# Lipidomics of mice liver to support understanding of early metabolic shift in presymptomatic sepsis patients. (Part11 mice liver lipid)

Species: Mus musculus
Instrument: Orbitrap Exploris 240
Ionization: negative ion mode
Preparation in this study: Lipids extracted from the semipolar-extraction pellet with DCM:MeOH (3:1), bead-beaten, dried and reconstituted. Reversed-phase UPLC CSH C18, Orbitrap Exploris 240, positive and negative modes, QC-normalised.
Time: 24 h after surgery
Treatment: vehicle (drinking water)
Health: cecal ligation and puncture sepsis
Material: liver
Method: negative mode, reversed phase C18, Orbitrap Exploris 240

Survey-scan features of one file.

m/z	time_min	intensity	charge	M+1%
313.078	6.14	2.8e6	1	25
867.186	6.14	2.7e6	1	75
997.160	6.14	6.1e5	1	94
956.074	6.15	1.4e6	1	82
745.502	6.15	5.6e5	1	37
958.072	6.16	1.9e6	1	69
760.492	6.16	7.4e5	1	46
799.143	6.27	2.7e6	1	71
808.037	6.27	4.8e5	1	66
746.168	6.28	1.4e6	1	63
818.066	6.28	9.1e5	1	66
810.035	6.28	5.6e5	1	59
729.178	6.29	1.1e7	1	65
593.122	6.29	4.6e6	1	56
797.165	6.29	3.9e6	1	66
719.149	6.29	3.2e6	1	65
683.172	6.29	1.9e6	-	-
684.173	6.29	1.4e6	-	-
685.171	6.29	1.0e6	1	42
956.517	6.29	5.4e5	1	63
748.492	6.31	5.7e5	1	48
826.560	6.32	9.0e6	1	52
894.547	6.32	9.3e5	1	60
871.533	6.32	6.0e5	1	49
299.002	6.32	5.8e5	1	10
249.978	6.36	8.3e5	1	10
235.926	6.36	6.1e5	-	-
712.492	6.38	4.4e5	1	45
762.507	6.50	2.5e6	1	49
736.492	6.50	1.0e6	1	45
773.069	6.50	6.2e5	-	-
771.146	6.51	5.1e5	1	61
799.139	6.53	1.1e7	1	67
818.066	6.53	3.8e6	1	61
828.094	6.53	2.0e6	1	67
810.034	6.53	1.4e6	1	58
808.036	6.53	1.1e6	1	79
719.149	6.54	4.9e6	1	66
746.168	6.54	2.7e6	1	64
202.079	6.54	1.8e6	1	14
755.174	6.54	9.5e5	1	71
740.546	6.54	7.9e5	1	47
775.066	6.54	5.5e5	-	-
683.172	6.55	7.8e6	1	62
797.165	6.55	3.7e6	1	66
729.177	6.55	7.3e5	1	63
593.122	6.56	4.7e7	1	57
800.544	6.56	1.8e6	1	42
639.127	6.57	3.1e6	1	61
591.329	6.60	1.7e6	1	32
547.322	6.60	1.3e6	1	35
242.943	6.60	5.9e5	-	-
788.546	6.60	5.6e5	1	45
590.333	6.61	4.6e5	-	-
249.978	6.62	1.0e6	-	-
235.926	6.62	7.1e5	-	-
828.095	6.62	6.9e5	1	67
352.853	6.62	5.8e5	-	-
231.932	6.62	4.3e5	-	-
556.218	6.63	1.6e6	1	29
239.949	6.63	4.4e5	-	-
546.189	6.65	3.0e6	1	33
550.183	6.65	9.1e5	1	27
569.195	6.65	5.4e5	1	31
221.025	6.69	1.3e6	-	-
206.973	6.70	7.7e6	1	5
815.554	6.71	4.3e5	1	40
747.565	6.72	3.7e6	1	45
1048.505	6.74	9.4e5	-	-
817.157	6.74	4.8e5	-	-
818.158	6.74	4.3e5	1	83
202.079	6.75	1.2e6	1	12
841.535	6.75	7.5e5	-	-
867.550	6.77	4.6e5	-	-
850.560	6.78	6.9e7	1	52
918.547	6.78	4.2e6	1	56
738.507	6.78	2.4e6	1	46
909.554	6.78	4.5e5	1	60
980.517	6.79	2.2e6	1	56
842.531	6.79	5.6e5	-	-
493.242	6.80	1.5e6	1	26
1049.508	6.80	5.0e5	-	-
934.521	6.80	4.5e5	1	72
840.531	6.81	1.2e6	-	-
986.534	6.81	8.1e5	-	-
902.522	6.81	6.3e5	1	55
346.018	6.81	6.3e5	-	-
893.155	6.82	8.5e5	1	75
908.519	6.83	4.3e5	1	45
210.950	6.88	1.9e6	-	-
256.955	6.88	1.7e6	-	-
299.002	6.89	8.1e5	-	-
341.049	6.92	4.3e5	-	-
782.637	6.96	5.5e5	1	50
876.575	6.99	1.1e7	1	56
944.563	6.99	1.3e6	1	64
1006.533	6.99	6.9e5	1	56
834.528	7.00	4.4e6	1	52
856.510	7.00	4.4e5	1	53
304.914	7.13	7.3e5	1	6
887.193	7.14	1.2e6	1	68
776.544	7.15	1.2e6	1	47
1083.494	7.20	4.3e5	1	56
953.536	7.21	1.6e6	1	52
1015.507	7.21	8.9e5	1	47
885.549	7.24	3.6e7	1	51
203.087	7.25	4.6e5	-	-
202.079	7.26	1.8e6	1	16
491.359	7.26	4.7e5	1	41
826.560	7.28	4.0e7	1	51
762.508	7.29	6.7e7	1	47
956.517	7.30	9.7e5	-	-
892.465	7.31	1.6e6	1	50
830.495	7.32	2.7e6	1	49
894.547	7.32	1.9e6	1	53
816.531	7.34	6.4e5	-	-
957.521	7.34	5.5e5	-	-
960.453	7.35	6.1e5	1	53
898.482	7.35	6.0e5	1	40
256.955	7.41	1.6e6	-	-
210.950	7.42	1.7e6	-	-
304.914	7.42	4.9e5	-	-
982.533	7.45	4.2e5	-	-
921.566	7.46	4.7e5	1	24
932.105	7.47	1.3e6	1	73
249.978	7.47	1.0e6	-	-
239.949	7.47	6.0e5	-	-
352.853	7.47	5.1e5	-	-
219.845	7.47	4.4e5	-	-
747.518	7.48	1.4e6	1	47
869.165	7.48	6.8e5	1	76
235.926	7.48	6.7e5	-	-
225.897	7.48	5.3e5	-	-
947.181	7.48	4.6e5	1	77
215.868	7.48	4.5e5	-	-
852.575	7.49	9.9e6	1	53
810.528	7.49	4.8e6	1	48
856.510	7.49	1.0e6	1	51
861.551	7.49	9.2e5	1	52
920.562	7.49	8.3e5	-	-
834.189	7.49	8.1e5	-	-
918.482	7.49	6.1e5	1	50
788.523	7.51	1.5e7	1	50
744.563	7.51	4.8e5	1	59
743.139	7.52	1.5e7	1	66
833.189	7.52	1.1e6	-	-
789.144	7.52	9.0e5	1	69
835.188	7.52	6.7e5	1	59
580.494	7.52	5.7e5	1	39
817.156	7.53	1.0e6	1	79
727.108	7.53	5.6e5	1	73
249.978	7.55	2.1e6	-	-
235.926	7.55	1.3e6	-	-
803.196	7.55	9.3e5	1	69
806.571	7.55	4.8e5	-	-
202.079	7.57	1.5e6	-	-
802.560	7.59	1.0e8	1	47
793.535	7.59	7.2e5	-	-
854.522	7.60	6.7e5	1	57
667.141	7.62	6.7e6	1	61
870.547	7.62	4.4e6	1	49
595.101	7.62	2.8e6	1	51
792.531	7.62	1.4e6	-	-
713.147	7.62	8.8e5	1	59
932.518	7.63	2.4e6	1	54
493.242	7.63	1.4e6	1	27
346.018	7.63	5.4e5	-	-
886.520	7.63	4.7e5	1	64
939.537	7.63	4.4e5	-	-
794.531	7.65	5.3e5	-	-
819.550	7.65	4.4e5	-	-
1000.505	7.66	8.6e5	1	59
938.534	7.67	8.0e5	-	-
860.519	7.67	4.8e5	1	43
206.973	7.68	6.8e6	-	-
221.025	7.70	1.2e6	-	-
897.566	7.79	6.5e5	-	-
864.575	7.82	8.7e5	1	60
828.575	7.83	1.6e7	1	50
958.533	7.83	7.1e5	1	53
743.138	7.83	6.9e5	1	61
878.591	7.83	4.6e5	1	55
896.563	7.84	1.3e6	-	-
738.507	7.85	3.4e7	1	45
806.495	7.85	2.6e6	1	50
868.465	7.85	1.4e6	1	54
936.452	7.85	7.0e5	1	48
1478.023	7.85	5.6e5	1	70
874.482	7.86	5.8e5	1	48
1073.178	7.99	4.6e5	-	-
1071.179	8.00	5.0e5	-	-
941.205	8.01	2.0e6	1	92
1021.197	8.02	1.0e7	1	92
239.060	8.02	2.5e6	-	-
943.203	8.02	2.3e6	1	63
223.028	8.02	1.6e6	-	-
969.224	8.02	1.1e6	1	83
968.224	8.02	1.0e6	-	-
297.047	8.02	4.8e5	-	-
951.234	8.04	1.0e7	1	88
313.078	8.04	3.7e6	1	27
1042.120	8.04	1.7e6	1	64
1040.122	8.04	1.5e6	1	96
1032.091	8.04	1.3e6	1	78
1030.093	8.04	9.7e5	1	103
1072.180	8.04	5.1e5	-	-
387.097	8.04	4.8e5	1	37
1050.152	8.05	9.0e5	1	82
1019.221	8.05	7.0e5	1	96
894.481	8.07	1.1e6	1	49
764.523	8.08	1.8e7	1	47
832.510	8.08	1.8e6	1	55
962.468	8.08	5.9e5	1	52
900.497	8.08	4.9e5	1	52
852.575	8.10	1.5e6	1	50
887.565	8.10	8.5e5	1	60
797.604	8.12	2.0e6	1	51
896.185	8.13	4.7e5	-	-
743.139	8.14	1.2e7	1	73
789.144	8.14	9.2e5	1	67
947.181	8.14	8.6e5	1	80
833.189	8.15	1.3e6	1	76
869.165	8.15	1.2e6	1	71
854.590	8.17	1.2e6	1	49
782.495	8.18	2.0e6	1	41
844.465	8.18	1.1e6	1	47
714.508	8.19	2.1e7	1	43
912.452	8.19	5.5e5	1	64
850.482	8.19	5.3e5	1	41
567.088	8.21	4.6e5	1	47
828.575	8.22	5.3e6	1	50
896.562	8.23	5.7e5	1	47
667.141	8.23	5.5e5	1	60
746.512	8.25	1.4e6	1	47
776.523	8.42	8.5e5	1	48
740.523	8.43	8.3e6	1	46
808.510	8.43	8.9e5	1	47
840.575	8.43	8.1e5	1	53
870.481	8.43	5.5e5	1	46
790.537	8.43	4.5e5	1	53
219.845	8.47	4.7e5	-	-
304.914	8.63	7.3e5	-	-
764.523	8.67	1.3e6	1	47
816.575	8.79	1.2e6	1	52
722.513	8.94	2.0e6	1	45
299.002	8.95	8.2e5	1	7
854.591	8.95	6.4e5	1	50
1014.565	8.98	7.2e5	-	-
1008.549	8.99	1.3e6	1	62
493.242	8.99	1.2e6	-	-
868.562	8.99	8.5e5	1	56
1076.537	8.99	8.0e5	1	57
930.554	9.00	4.9e5	1	52
819.156	9.00	4.7e5	1	56
878.591	9.01	2.6e7	1	53
946.578	9.02	2.6e6	1	55
817.158	9.04	6.8e5	1	72
202.079	9.04	6.4e5	-	-
752.523	9.05	1.4e6	1	46
766.539	9.12	4.3e5	-	-
778.560	9.13	2.4e6	1	45
904.606	9.13	6.3e5	1	53
748.528	9.13	5.1e5	1	50
219.845	9.29	4.6e5	-	-
341.049	9.34	4.5e5	-	-
935.536	9.41	8.1e5	-	-
1003.524	9.42	4.9e5	-	-
872.563	9.43	2.8e6	1	50
794.547	9.44	9.3e5	1	54
940.549	9.44	7.7e5	1	50
856.538	9.44	4.7e5	1	55
804.576	9.45	2.9e7	1	48
1002.520	9.45	8.3e5	-	-
934.533	9.46	1.5e6	-	-
728.523	9.46	4.4e5	-	-
817.157	9.49	7.0e5	1	81
961.212	9.51	8.2e5	1	85
572.481	9.63	2.6e6	1	38
599.500	9.63	1.3e6	-	-
582.510	9.64	8.9e6	1	39
650.497	9.64	4.0e6	1	39
652.473	9.65	6.8e5	1	42
1052.536	9.66	5.6e5	-	-
600.504	9.66	5.2e5	-	-
202.079	9.69	1.0e6	1	14
854.591	9.70	2.8e7	1	52
984.549	9.70	1.2e6	1	55
790.539	9.71	2.3e7	1	51
922.578	9.71	2.5e6	1	54
858.526	9.71	1.7e6	1	51
920.496	9.73	9.2e5	1	63
844.562	9.73	7.5e5	1	49
988.484	9.73	4.3e5	-	-
830.591	9.75	2.4e6	1	53
803.105	9.76	9.2e5	1	75
990.566	9.76	5.5e5	-	-
880.606	9.83	1.4e6	1	54
816.554	9.85	6.0e5	-	-
219.845	9.94	4.4e5	-	-
304.914	9.96	7.1e5	1	5
346.018	10.01	5.8e5	1	18
766.539	10.04	7.4e5	1	55
1029.539	10.06	5.4e5	-	-
1028.536	10.09	9.3e5	-	-
830.591	10.10	4.5e7	1	50
898.578	10.10	3.8e6	1	52
960.549	10.10	2.0e6	1	54
820.563	10.10	1.2e6	1	51
882.553	10.10	7.0e5	1	46
967.569	10.10	4.8e5	-	-
914.552	10.10	4.2e5	-	-
202.079	10.11	8.6e5	1	11
221.025	10.12	1.1e6	-	-
893.155	10.12	7.0e5	1	80
875.145	10.12	5.0e5	-	-
876.145	10.12	4.5e5	1	86
847.580	10.12	4.2e5	-	-
206.973	10.13	6.6e6	1	5
965.195	10.13	1.4e6	1	75
966.565	10.15	9.0e5	-	-
888.550	10.15	4.8e5	-	-
210.950	10.20	1.8e6	-	-
256.955	10.21	1.7e6	-	-
716.523	10.21	1.0e6	1	44
856.606	10.22	1.2e6	1	53
1025.161	10.22	5.5e5	1	90
341.049	10.27	4.6e5	-	-
219.845	10.35	4.6e5	-	-
743.139	10.43	2.0e6	1	67
964.484	10.44	1.2e6	-	-
824.497	10.44	6.6e5	-	-
834.526	10.45	4.6e6	1	53
1015.224	10.45	1.8e6	-	-
1019.221	10.45	1.1e6	-	-
898.502	10.45	4.3e5	1	31
766.539	10.46	6.4e7	1	48
313.078	10.46	3.6e6	1	22
1016.224	10.46	1.8e6	-	-
928.513	10.46	6.3e5	-	-
850.500	10.46	5.5e5	-	-
297.047	10.46	5.4e5	-	-
224.027	10.46	4.4e5	-	-
880.520	10.46	4.3e5	1	75
1025.252	10.47	1.6e7	1	98
239.060	10.47	3.2e6	-	-
223.028	10.47	2.7e6	-	-
202.079	10.47	1.5e6	1	12
240.058	10.47	4.8e5	-	-
896.496	10.48	2.6e6	1	53
1017.222	10.48	2.2e6	1	69
1042.242	10.48	1.5e6	1	94
387.097	10.48	1.3e6	1	33
902.513	10.48	1.1e6	1	51
864.506	10.48	7.3e5	-	-
1020.221	10.48	5.6e5	1	48
766.630	10.50	4.3e5	1	43
851.511	10.50	4.2e5	-	-
965.488	10.52	7.1e5	-	-
1046.240	10.52	4.9e5	1	50
1093.240	10.53	7.2e5	1	98
1106.110	10.53	6.0e5	1	76
742.539	10.53	5.0e5	1	43
1105.113	10.53	4.6e5	-	-
1124.170	10.54	1.3e6	1	94
1116.139	10.54	1.3e6	1	74
1114.140	10.54	1.0e6	1	110
1095.216	10.56	3.1e6	1	96
792.554	10.57	1.6e6	1	54
219.845	10.86	6.6e5	-	-
221.842	10.86	4.3e5	-	-
742.539	10.90	8.9e6	1	45
872.496	10.90	5.9e5	1	48
810.526	10.91	1.0e6	1	47
856.606	10.94	2.4e6	1	53
299.002	10.94	5.8e5	-	-
493.242	10.95	9.0e5	-	-
774.544	10.99	6.0e5	-	-
844.607	11.70	4.9e5	1	50
768.554	11.75	7.2e5	1	50
750.544	11.88	6.4e5	1	45
780.554	12.05	5.2e5	1	52
304.914	12.49	8.7e5	-	-
833.610	12.51	1.3e6	-	-
1035.230	12.52	6.4e5	1	84
832.607	12.54	2.6e6	-	-
249.978	12.76	1.5e6	-	-
235.926	12.76	1.2e6	-	-
239.949	12.76	1.2e6	-	-
215.869	12.76	1.2e6	-	-
225.897	12.76	1.1e6	-	-
217.866	12.76	8.2e5	-	-
205.840	12.76	7.0e5	-	-
229.921	12.76	6.3e5	-	-
207.837	12.76	6.0e5	-	-
231.932	12.76	5.9e5	-	-
352.853	12.76	4.3e5	-	-
965.195	13.06	4.3e5	1	90
752.340	13.10	5.6e5	1	41
202.079	13.17	4.0e6	1	13
1180.128	13.17	1.2e6	1	87
